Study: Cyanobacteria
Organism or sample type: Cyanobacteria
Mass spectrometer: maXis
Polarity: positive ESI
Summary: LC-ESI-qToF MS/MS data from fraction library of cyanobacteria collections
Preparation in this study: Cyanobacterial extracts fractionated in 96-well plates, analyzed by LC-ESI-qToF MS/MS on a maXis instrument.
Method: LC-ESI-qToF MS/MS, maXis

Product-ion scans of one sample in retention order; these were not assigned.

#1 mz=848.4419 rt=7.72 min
197.0987, 7
244.1682, 10
277.1541, 10
307.1101, 8
322.1256, 9
385.1824, 8
414.2531, 9
440.2297, 11
450.2610, 12
468.2215, 7
469.2209, 8
486.2622, 11
488.2326, 9
504.2804, 8
506.2218, 8
655.9863, 8
771.4091, 8
798.4058, 20
799.4154, 14
807.9990, 11
828.3743, 8
830.4307, 100
831.4385, 57
832.4312, 27
833.4338, 15
834.4306, 12
846.4346, 9
848.4424, 84

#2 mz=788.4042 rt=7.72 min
147.0783, 5
173.0945, 6
188.1315, 7
196.9443, 5
208.1325, 7
209.1396, 8
222.1192, 6
296.0957, 6
296.1402, 5
312.1961, 12
324.2251, 8
365.2070, 5
368.2183, 9
369.1717, 7
405.1820, 5
427.2815, 5
459.2483, 7
477.1946, 5
495.2278, 10
497.2144, 7
704.3624, 7
768.3799, 6
770.3973, 100
771.4043, 28
772.3936, 29
773.4005, 10
786.3853, 6
788.4035, 28

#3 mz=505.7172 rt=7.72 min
154.1284, 4
156.0932, 5
191.1091, 5
232.0937, 4
238.0282, 4
240.0271, 4
241.0281, 7
252.0455, 4
280.0761, 4
289.0627, 4
303.1541, 4
336.1237, 5
360.6574, 4
363.1637, 4
387.1614, 4
389.1518, 4
390.1614, 4
393.1625, 4
396.1612, 6
396.6664, 8
417.1914, 4
418.6520, 4
437.0443, 8
440.6537, 4
447.0306, 5
486.2026, 4
496.7160, 6
505.7205, 100

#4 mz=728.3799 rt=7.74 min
116.0714, 15
218.1273, 8
227.1411, 8
242.1518, 8
279.1760, 8
296.2027, 16
298.2160, 8
304.1079, 11
324.1969, 14
360.1733, 12
361.1805, 9
362.1663, 10
378.1829, 19
379.1802, 14
380.1771, 12
481.2423, 10
493.2451, 8
641.3513, 9
642.3621, 7
676.3276, 10
708.3575, 100
709.3638, 41
710.3704, 94
711.3785, 64
712.3762, 21
713.3773, 17
726.3747, 42
728.3837, 23

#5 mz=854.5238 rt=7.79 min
215.1493, 11
220.1306, 11
239.1379, 13
283.1549, 14
290.2474, 90
291.2513, 30
292.2630, 16
334.1806, 11
367.2979, 13
401.1940, 11
406.3085, 11
486.3120, 15
506.3565, 12
683.4666, 11
804.4844, 14
806.4892, 20
808.0093, 21
809.0001, 11
834.4069, 11
836.4273, 13
836.5147, 15
837.4454, 11
838.5243, 19
840.5165, 17
841.4052, 12
850.0154, 13
852.4377, 14
854.5290, 100

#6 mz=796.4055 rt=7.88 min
170.1147, 14
494.1747, 15
551.2186, 18
606.2510, 12
616.3022, 13
629.2823, 12
651.2419, 11
691.2769, 27
707.2839, 11
708.2958, 10
709.2888, 27
710.2958, 20
711.2880, 16
744.3682, 12
750.3237, 10
757.4088, 10
774.3607, 12
776.3996, 23
777.3832, 12
778.3848, 21
779.4182, 11
780.3917, 13
782.3976, 18
791.3270, 11
792.3420, 62
793.3546, 44
793.4407, 12
794.3440, 100

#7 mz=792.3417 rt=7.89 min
176.1107, 3
238.1049, 4
474.1639, 4
550.2252, 5
551.2216, 5
589.2061, 4
609.2720, 5
627.2798, 4
645.2855, 5
646.2897, 5
651.2178, 6
664.2674, 4
689.2753, 26
690.2876, 8
691.2833, 7
706.2659, 4
707.2873, 19
708.2937, 16
709.2921, 14
710.2944, 7
748.3129, 8
750.3214, 12
774.3698, 5
776.3812, 7
777.3847, 6
778.3920, 5
790.3647, 4
792.3444, 100

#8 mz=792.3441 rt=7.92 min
110.0897, 7
198.1302, 7
266.1519, 8
324.2686, 7
388.1865, 9
498.2428, 7
525.2737, 7
551.2145, 11
588.2486, 7
606.2562, 10
608.2579, 8
645.2885, 11
689.2708, 9
690.2760, 8
707.2916, 24
708.3012, 13
709.2743, 9
710.3016, 8
770.3683, 10
771.4027, 7
774.3544, 7
775.3491, 10
776.3379, 7
776.3893, 10
777.3781, 8
778.3818, 8
789.4454, 7
792.3441, 100

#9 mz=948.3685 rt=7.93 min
182.1326, 41
226.9483, 59
231.1638, 37
251.1397, 41
264.1686, 37
295.2982, 36
322.1183, 42
348.1927, 46
352.2260, 40
377.1808, 38
653.2748, 40
747.2608, 40
847.3638, 38
886.4147, 38
927.4656, 37
928.3951, 36
930.3407, 38
930.3937, 64
930.4282, 54
931.3574, 38
931.4132, 43
932.5338, 52
936.4348, 39
944.4749, 38
944.5905, 48
945.4911, 48
946.4030, 100
946.5143, 59

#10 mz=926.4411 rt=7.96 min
154.1213, 4
295.0921, 5
345.1424, 11
363.1533, 6
371.1340, 4
393.1510, 5
395.1782, 8
443.1862, 6
521.1993, 5
539.2140, 7
599.2932, 5
600.2855, 5
693.3169, 5
694.3185, 6
711.3214, 4
794.3268, 7
826.3574, 5
827.3542, 5
876.4071, 13
877.4036, 8
878.4100, 4
880.4586, 9
894.3998, 5
908.4294, 17
922.0063, 59
923.0112, 27
924.0110, 14
926.4427, 100

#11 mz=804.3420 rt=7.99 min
226.9482, 5
245.1332, 4
249.0835, 4
335.1556, 10
398.1385, 3
405.2022, 3
480.3054, 3
492.1624, 5
559.2504, 3
600.7694, 3
648.2823, 5
650.2837, 4
686.2740, 4
690.2802, 3
692.7278, 4
760.3114, 6
761.3290, 6
783.4056, 7
786.3339, 4
787.3721, 4
788.3889, 13
789.3937, 5
790.3951, 8
791.3698, 4
800.3820, 4
801.3392, 3
802.4138, 4
804.3439, 100

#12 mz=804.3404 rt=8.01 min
166.0844, 7
226.0397, 6
266.1098, 7
335.1536, 15
337.1705, 6
353.1943, 7
372.1636, 7
442.2386, 7
524.0723, 7
607.2481, 9
648.2712, 10
649.2735, 8
661.2777, 10
666.2512, 8
692.6544, 7
704.3784, 7
751.3797, 10
762.3387, 8
783.3958, 10
784.3816, 12
787.2932, 8
788.2561, 14
788.3864, 10
789.4081, 7
790.3945, 14
792.4067, 8
801.4047, 7
804.3420, 100

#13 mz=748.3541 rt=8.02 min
156.0684, 9
172.1167, 9
203.1961, 9
227.1039, 8
304.1656, 20
310.1257, 11
312.1141, 13
342.1631, 11
368.1430, 10
370.1321, 10
376.2772, 9
386.1409, 32
388.1454, 9
449.2137, 8
533.3433, 9
602.2761, 9
604.2812, 10
620.2997, 13
622.2800, 9
627.8776, 10
642.3085, 8
699.3275, 8
730.3479, 100
731.3516, 32
732.3438, 40
733.3459, 16
734.3713, 12
748.3608, 12

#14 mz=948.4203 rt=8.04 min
127.1096, 9
201.1476, 14
222.1550, 14
224.0545, 12
244.1373, 11
326.2142, 15
362.9327, 11
371.1912, 10
443.2857, 10
482.3185, 11
487.7226, 10
533.2332, 11
572.3823, 10
607.2700, 13
697.2244, 10
725.3804, 10
849.4243, 13
900.2729, 12
930.3840, 19
932.3723, 12
943.9078, 10
944.5022, 17
944.6050, 10
945.4385, 12
945.5026, 16
946.4052, 22
946.4849, 12
948.4249, 100

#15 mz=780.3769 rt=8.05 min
197.0841, 8
266.1425, 7
281.0951, 11
288.9516, 7
313.1154, 6
356.2042, 7
407.1477, 7
421.2257, 7
494.2224, 7
539.2491, 9
567.2469, 10
603.2831, 9
639.2570, 17
659.3536, 9
667.2713, 7
695.3196, 27
696.3193, 14
698.3163, 7
758.4136, 9
762.3825, 9
763.4020, 7
764.3918, 8
766.4094, 12
767.3647, 10
774.3669, 7
777.8074, 9
778.3571, 18
780.3826, 100

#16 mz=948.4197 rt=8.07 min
116.0687, 5
289.1376, 5
376.6673, 5
397.2299, 5
488.2940, 5
570.2654, 5
671.2711, 7
721.2857, 5
847.3655, 7
871.4627, 8
884.3913, 10
886.5201, 5
914.4443, 5
915.3773, 7
926.3383, 6
926.4877, 8
928.4173, 6
931.3665, 7
932.3871, 6
934.5355, 7
935.4097, 5
944.4527, 7
944.9964, 6
945.4338, 5
945.5143, 8
946.3021, 6
946.4135, 100
948.4153, 64

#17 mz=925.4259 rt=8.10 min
163.1125, 2
473.9630, 2
518.2524, 2
565.9548, 4
677.9769, 3
789.9893, 4
826.3548, 2
878.4315, 2
922.0086, 100
922.4583, 4
923.0077, 28
923.5125, 2
925.4315, 9

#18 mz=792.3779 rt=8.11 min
307.1247, 1
321.1405, 1
338.1588, 1
339.1545, 1
451.2049, 1
494.2291, 1
495.1821, 1
504.2282, 1
607.2661, 1
609.2876, 1
636.3069, 2
637.3090, 1
651.2620, 5
652.2713, 1
653.2557, 1
695.3260, 1
712.3721, 1
720.3118, 1
736.3156, 1
737.3180, 1
738.3243, 1
748.3531, 1
750.3392, 1
756.4034, 3
757.4048, 2
776.3820, 1
778.3876, 1
792.3807, 100

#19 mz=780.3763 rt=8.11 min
387.2269, 4
494.2284, 4
539.2586, 13
554.2117, 9
559.2997, 4
576.2742, 4
615.3125, 4
616.3323, 4
633.3287, 4
639.2682, 5
640.2691, 4
641.2642, 5
651.2996, 6
659.3400, 9
677.3134, 5
678.3223, 4
695.3248, 25
696.3309, 9
697.3282, 6
698.3320, 6
738.3422, 4
744.4023, 11
763.3461, 5
764.3922, 10
765.3874, 8
766.3967, 4
778.3441, 4
780.3795, 100

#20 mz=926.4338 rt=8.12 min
116.0699, 6
163.1482, 8
186.2381, 6
211.0667, 6
242.0521, 6
255.1674, 6
287.1682, 6
357.1251, 7
385.1658, 9
496.2642, 6
689.3800, 6
780.3875, 7
807.4086, 7
862.4410, 6
905.4350, 7
906.4706, 6
907.4194, 8
908.4352, 7
910.4343, 8
912.4858, 7
920.4182, 6
922.0105, 100
922.3693, 8
922.4040, 9
923.0087, 68
924.0208, 23
924.4312, 16
926.4441, 31

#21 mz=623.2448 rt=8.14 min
142.0173, 7
157.1096, 6
160.1147, 6
257.1551, 6
309.1437, 7
442.8797, 6
452.6580, 6
492.2206, 5
501.2224, 8
503.5350, 6
505.2193, 8
516.6866, 6
517.2130, 10
521.6929, 5
522.2294, 5
532.2047, 8
534.2267, 7
537.2392, 7
547.2407, 9
549.1987, 8
550.2238, 10
563.2246, 15
564.2421, 6
565.3056, 6
606.2311, 6
607.5450, 7
621.4628, 6
623.2467, 100

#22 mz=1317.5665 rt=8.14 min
97.0630, 6
111.0399, 6
205.1215, 6
523.0847, 6
541.1626, 6
607.7363, 8
628.2872, 6
638.2796, 6
648.3419, 6
656.0433, 6
656.2921, 39
657.2980, 15
658.2934, 33
659.2911, 8
666.2729, 6
667.2695, 10
669.2656, 7
682.2676, 22
683.2780, 12
684.2650, 17
685.2325, 7
724.2664, 7
940.6340, 6
945.4477, 8
1313.5850, 6
1315.5764, 100
1315.7372, 7
1317.5746, 87

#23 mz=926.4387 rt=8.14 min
95.0909, 9
331.1646, 8
359.1590, 8
427.2010, 8
433.9416, 8
434.9454, 8
558.2914, 10
665.3295, 9
677.9764, 11
712.3561, 9
734.3974, 8
789.9841, 9
791.0186, 9
791.9976, 8
879.4185, 10
904.3970, 9
904.4584, 10
908.4366, 9
911.4800, 9
922.0082, 100
922.4038, 9
922.4898, 9
923.0135, 82
923.3952, 10
923.5972, 8
924.0145, 22
924.4365, 11
926.4404, 28

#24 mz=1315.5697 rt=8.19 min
226.9506, 9
277.0507, 8
384.1358, 9
493.2545, 10
515.5024, 9
528.0992, 8
596.2814, 9
601.2437, 9
628.2975, 11
638.2889, 8
656.2973, 29
657.2896, 10
658.2825, 9
659.2860, 15
667.2698, 11
682.2737, 14
683.2729, 9
685.2884, 11
922.3979, 14
942.4360, 8
955.4388, 10
958.4616, 10
959.4353, 9
1006.5407, 15
1048.3859, 9
1125.9149, 9
1313.6119, 12
1315.5759, 100

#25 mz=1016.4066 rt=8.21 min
133.0975, 5
177.0101, 5
188.0869, 5
189.1255, 5
224.0438, 5
288.9214, 5
333.2250, 6
359.0460, 5
501.1310, 7
514.1927, 5
597.9152, 6
611.1724, 5
632.3017, 6
675.1634, 6
847.3573, 7
850.3666, 5
926.3766, 11
948.4238, 100
949.4280, 90
950.4211, 28
951.4235, 13
952.4238, 8
963.5117, 5
994.5077, 7
995.5062, 6
1012.4759, 6
1013.4310, 5
1016.4029, 13

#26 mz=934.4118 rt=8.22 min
188.0706, 9
243.1186, 9
243.2086, 8
338.1804, 9
374.1421, 8
381.1770, 10
412.2006, 10
550.2935, 8
618.2958, 9
666.3370, 9
679.3066, 8
694.3258, 11
711.3334, 11
872.4116, 15
884.7443, 9
885.3938, 8
885.4666, 10
896.4339, 9
912.4261, 10
913.4980, 14
914.4332, 9
916.4910, 10
929.4516, 30
930.4438, 100
931.4446, 43
932.3999, 12
932.4466, 20
934.4138, 61

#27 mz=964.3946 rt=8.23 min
122.1048, 5
175.1351, 5
244.1280, 9
256.1698, 5
360.1855, 7
368.2334, 5
375.1588, 5
384.1472, 5
409.1903, 6
661.2424, 6
671.2335, 5
682.2868, 5
764.2822, 6
765.2931, 5
790.4099, 5
864.3045, 5
864.7200, 5
942.8262, 6
944.3729, 5
944.4871, 6
945.5024, 8
948.4504, 5
948.5038, 6
960.4333, 9
962.4023, 7
962.5013, 6
962.5611, 7
964.3964, 100

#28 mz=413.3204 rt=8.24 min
157.0995, 6
208.1222, 8
217.0560, 6
238.0991, 5
241.0778, 7
295.1824, 5
304.2643, 7
316.1602, 5
328.9987, 8
340.1997, 5
343.1241, 5
369.8429, 5
371.1559, 6
413.3244, 100

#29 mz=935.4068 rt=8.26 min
169.1559, 12
201.1335, 14
221.9653, 14
226.9512, 19
304.1255, 14
306.1278, 13
343.2054, 12
395.1425, 12
466.2011, 12
574.3459, 12
628.1475, 13
628.3171, 14
733.3165, 21
830.4681, 12
834.3387, 22
872.4000, 17
873.3947, 16
901.5218, 15
916.4506, 23
920.5634, 16
922.3697, 14
922.4864, 18
931.3352, 12
932.3921, 27
932.4329, 23
932.5022, 14
933.3915, 30
935.4097, 100

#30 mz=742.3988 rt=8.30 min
137.1177, 3
170.1183, 4
190.1256, 4
192.1363, 6
230.1546, 4
232.1322, 4
326.2494, 4
332.1387, 4
352.2235, 8
353.2196, 4
362.2143, 5
388.2036, 8
406.2157, 6
407.2221, 4
408.2124, 4
612.4037, 5
648.3711, 5
675.2786, 4
692.3607, 6
722.3726, 13
723.3792, 7
724.3925, 100
725.3924, 39
726.3870, 26
727.3904, 11
728.3831, 4
740.3784, 4
742.4030, 34

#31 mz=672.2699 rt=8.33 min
280.1143, 10
293.0816, 8
311.0916, 11
355.1307, 7
422.1125, 7
441.1680, 7
464.2091, 7
522.1921, 9
576.1450, 7
579.2398, 8
592.3072, 7
594.2537, 7
597.2172, 9
598.2415, 7
624.2462, 10
630.2551, 9
631.2364, 8
632.3194, 8
637.2615, 13
637.7602, 16
638.2609, 8
645.2808, 7
646.2872, 8
653.2819, 7
667.2311, 7
668.2833, 13
670.2866, 10
672.2722, 100

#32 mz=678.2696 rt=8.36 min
116.0712, 18
244.1273, 12
280.1165, 11
299.1552, 18
304.0804, 11
311.0935, 21
343.6516, 12
355.1235, 12
388.1715, 10
394.1187, 12
438.1587, 17
449.1167, 10
596.2709, 11
628.2914, 12
642.2366, 11
650.2553, 13
659.2849, 12
666.2397, 14
668.2925, 12
669.2880, 11
671.7546, 10
672.2728, 13
674.7695, 12
675.1943, 11
675.2818, 38
675.7809, 26
676.2780, 36
678.2760, 100

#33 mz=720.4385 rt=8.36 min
116.0714, 8
122.0982, 6
140.0391, 6
149.0948, 7
162.1254, 8
184.1043, 9
192.1383, 8
233.1429, 5
295.1244, 6
328.2604, 6
336.2325, 6
354.2438, 7
355.2413, 8
362.1994, 12
372.2528, 10
443.3341, 9
487.3204, 7
569.3576, 8
625.2430, 7
650.2559, 7
670.4036, 19
671.4167, 9
701.4035, 6
702.4343, 100
703.4337, 45
704.4437, 14
716.9635, 13
720.4427, 23

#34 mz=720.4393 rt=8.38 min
116.0710, 11
133.1021, 10
149.0925, 8
164.1395, 8
192.1375, 16
249.1753, 6
260.1220, 6
284.1747, 6
298.1839, 12
310.1999, 6
328.2648, 7
354.2407, 14
362.1951, 8
372.2504, 9
386.2733, 6
406.1848, 7
469.3089, 9
487.3181, 12
626.3980, 8
670.4055, 14
671.4117, 8
688.2522, 6
694.2747, 7
702.4326, 100
703.4297, 42
704.4359, 16
716.4355, 6
720.4428, 21

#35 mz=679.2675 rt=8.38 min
244.1291, 18
280.1111, 9
293.0811, 8
315.1068, 8
333.0998, 9
388.6736, 9
412.0780, 9
438.1556, 10
446.7076, 9
469.2011, 9
496.2068, 9
505.1932, 11
517.2070, 9
517.2704, 8
548.7399, 8
562.1964, 8
575.3003, 9
577.7230, 8
612.2285, 10
632.6848, 8
656.2643, 11
662.2256, 10
669.7802, 10
670.7595, 8
673.2818, 12
674.2700, 10
676.7820, 12
679.2692, 100

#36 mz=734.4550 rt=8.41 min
135.0839, 11
145.0979, 11
176.0502, 12
192.1011, 14
192.1389, 28
210.1426, 27
229.1594, 11
247.1330, 11
258.2061, 12
261.1437, 12
286.1810, 17
313.1724, 13
328.2635, 19
354.2373, 16
362.1968, 19
373.2573, 19
591.3124, 14
596.3539, 11
640.3264, 11
640.4396, 12
641.3844, 11
669.3221, 12
684.4279, 16
716.4456, 100
717.4462, 77
718.4323, 22
718.4701, 29
734.4530, 35

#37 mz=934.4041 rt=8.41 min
229.1353, 10
267.0947, 9
276.0974, 8
282.1519, 9
328.1799, 8
359.2344, 7
366.2160, 10
490.3017, 9
502.4236, 9
547.4911, 7
657.2547, 9
659.2738, 10
673.3751, 7
731.3019, 9
732.2985, 11
743.4207, 8
832.3006, 8
833.4070, 9
871.3682, 7
872.4213, 12
900.3715, 24
914.3973, 9
915.3792, 14
916.4075, 16
921.5660, 15
930.4878, 17
932.3952, 100
934.4048, 93

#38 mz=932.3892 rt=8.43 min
152.1234, 4
191.1480, 4
228.0973, 4
228.1483, 4
329.1830, 4
487.0947, 4
515.2375, 5
517.1981, 5
657.2819, 4
719.2782, 4
731.2832, 7
733.3117, 4
832.3079, 7
870.3949, 5
872.4002, 6
882.3617, 4
902.3853, 5
910.4559, 5
911.5052, 4
912.5323, 4
913.4825, 5
916.3951, 6
917.2819, 4
918.4335, 4
928.4394, 8
929.4535, 6
930.4561, 4
932.3929, 100

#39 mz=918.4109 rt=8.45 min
131.0802, 9
189.1612, 8
215.1838, 9
226.9476, 8
242.9604, 11
247.1256, 8
441.8791, 9
545.9651, 8
552.5181, 8
553.2586, 13
554.2628, 9
561.2911, 10
581.2636, 10
651.2648, 8
677.9714, 41
717.2975, 12
717.3369, 11
718.3453, 8
789.9903, 34
790.9895, 9
846.3995, 10
882.5793, 9
899.6129, 10
900.4524, 8
914.4203, 9
916.4658, 18
916.5913, 9
918.4167, 100

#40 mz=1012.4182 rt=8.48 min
116.0743, 7
130.0864, 7
224.1650, 7
226.9473, 6
237.1850, 7
423.2340, 6
516.1396, 6
602.2689, 7
628.2924, 7
664.3478, 7
718.3979, 7
735.3257, 8
745.4084, 8
879.6373, 6
911.3706, 8
926.3969, 6
948.4118, 8
980.4276, 8
981.4221, 7
994.4078, 9
995.4293, 8
996.5479, 8
1008.5170, 8
1009.4255, 7
1009.4918, 14
1009.5546, 11
1010.4135, 8
1012.4235, 100

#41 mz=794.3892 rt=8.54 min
238.1000, 5
339.1587, 6
422.1873, 5
495.1826, 4
528.2744, 4
546.2626, 7
553.2712, 11
585.2525, 5
587.2634, 7
611.2444, 6
630.3255, 4
647.3323, 4
653.2833, 7
673.3671, 4
708.3389, 6
709.3431, 15
710.3397, 9
711.3429, 4
756.4017, 5
758.4099, 5
774.3520, 9
774.3757, 7
774.3973, 13
775.3517, 5
776.3352, 6
776.3813, 7
792.3832, 56
794.3922, 100

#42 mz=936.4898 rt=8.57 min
55.0290, 24
158.9585, 23
226.9498, 33
239.0297, 34
359.1590, 28
386.1432, 24
495.1746, 26
553.2280, 29
594.2196, 27
657.3076, 25
663.3414, 36
694.2729, 26
750.3358, 23
808.3239, 25
840.3694, 31
890.4171, 55
891.4232, 28
904.4465, 24
908.4249, 28
918.4749, 25
922.4644, 26
932.4609, 22
932.5540, 36
933.4572, 35
933.5578, 32
934.4161, 93
934.5735, 37
936.4974, 100

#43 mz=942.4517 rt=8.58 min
359.1522, 5
377.1741, 6
409.1936, 8
421.1136, 5
535.2277, 6
537.1680, 7
553.2275, 6
575.2241, 8
646.3183, 5
663.3397, 8
664.3427, 5
689.3322, 5
690.3169, 9
707.3185, 8
709.3257, 7
772.2952, 6
808.3422, 10
809.3387, 5
890.4142, 14
891.4202, 8
894.4583, 7
908.4278, 6
922.4521, 9
923.4582, 6
924.4490, 6
938.4899, 11
940.4585, 100
942.4634, 26

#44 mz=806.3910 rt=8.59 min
246.1034, 4
250.0958, 3
338.1532, 4
353.1667, 4
465.2170, 4
466.2246, 4
494.2292, 4
509.2032, 4
614.8265, 3
633.3155, 4
650.3207, 7
665.2758, 6
667.2717, 4
702.3102, 3
709.3403, 5
721.3257, 4
738.3867, 3
739.3945, 3
750.3303, 3
762.3676, 6
763.3775, 5
770.4169, 10
771.4194, 3
772.4197, 4
788.3793, 4
790.3610, 6
804.4160, 5
806.3947, 100

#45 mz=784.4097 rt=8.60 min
138.0889, 9
151.0991, 8
152.1062, 10
190.1187, 11
208.1336, 8
224.0516, 9
242.1531, 8
256.1434, 8
257.1615, 8
295.1107, 8
295.1621, 10
322.2095, 7
369.2083, 10
422.2085, 8
430.2102, 8
537.2678, 10
539.2617, 9
696.3555, 7
734.3705, 10
766.4016, 100
767.4054, 44
767.5190, 7
768.4015, 52
769.4089, 17
770.3714, 10
770.4001, 7
781.3832, 10
784.4173, 28

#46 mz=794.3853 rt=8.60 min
184.0988, 6
234.1471, 8
250.1492, 9
276.1602, 7
344.1572, 7
386.1528, 7
448.2145, 9
546.2695, 6
553.2726, 17
574.3220, 7
585.2501, 6
586.2473, 7
653.2753, 8
665.3141, 7
674.3653, 7
709.3395, 14
710.3366, 12
711.3451, 14
711.4321, 8
746.3782, 6
758.4097, 8
759.4080, 7
776.3771, 9
778.4034, 20
779.4119, 9
780.4119, 25
792.3741, 41
794.3897, 100

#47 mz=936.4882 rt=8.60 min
174.0832, 37
377.1698, 38
391.1871, 40
409.0656, 37
504.2044, 57
514.2512, 33
521.1964, 33
553.2236, 64
554.2363, 46
663.3277, 39
689.3195, 47
707.3304, 49
770.2885, 33
808.3550, 34
872.4013, 35
890.4138, 44
891.4222, 39
894.4694, 47
904.4297, 40
908.4273, 45
922.4507, 95
923.4650, 43
932.5663, 35
933.5485, 39
933.5903, 54
934.4169, 100
934.5630, 49
936.4758, 73

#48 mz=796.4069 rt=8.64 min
98.0754, 8
117.0734, 9
139.1151, 8
183.0608, 10
226.9510, 13
234.1555, 15
235.1523, 11
402.2198, 10
428.1778, 12
430.2177, 17
564.2828, 10
640.2460, 9
709.3384, 11
746.3947, 15
748.3716, 9
778.4042, 100
779.4063, 73
780.4025, 56
781.4056, 27
782.4047, 10
783.8682, 11
784.8580, 9
792.3821, 29
793.3781, 30
793.5229, 18
794.3866, 56
794.5107, 12
796.4074, 59

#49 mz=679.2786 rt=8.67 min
73.8963, 13
195.1028, 10
244.1355, 14
282.2857, 11
341.9420, 10
394.1250, 9
450.7040, 9
461.6875, 10
485.7165, 10
527.2076, 9
552.7425, 10
559.1575, 10
614.2939, 10
616.2537, 15
618.7335, 11
631.3190, 11
636.2927, 10
639.7723, 11
643.2430, 18
653.3090, 11
655.2637, 12
656.2639, 14
660.7933, 10
664.2984, 9
666.2367, 12
672.2945, 10
676.2831, 11
679.2761, 100

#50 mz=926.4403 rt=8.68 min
220.1339, 5
233.1352, 5
239.0367, 5
296.9872, 5
328.2017, 5
363.1340, 5
432.2809, 5
483.2284, 6
508.0287, 6
553.2356, 7
677.9727, 8
789.9940, 9
790.9952, 5
876.4246, 9
890.4366, 6
894.4222, 5
906.4393, 5
907.4569, 6
908.4164, 8
910.6036, 5
922.0099, 100
922.4424, 5
923.0103, 67
923.5104, 6
924.0173, 16
924.4606, 7
924.5102, 9
926.4501, 33

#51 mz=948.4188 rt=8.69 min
133.1021, 7
281.0999, 7
510.2860, 7
533.9324, 9
572.2911, 9
573.3074, 9
576.2826, 7
580.2610, 10
628.2982, 9
680.2717, 7
699.4229, 10
700.4067, 8
701.4052, 9
718.4221, 8
747.3007, 9
848.3494, 7
882.5125, 8
887.4218, 7
932.4144, 7
932.5405, 32
933.5347, 9
934.5216, 20
934.6438, 9
935.5721, 11
943.9808, 7
946.4132, 8
946.5771, 9
948.4280, 100
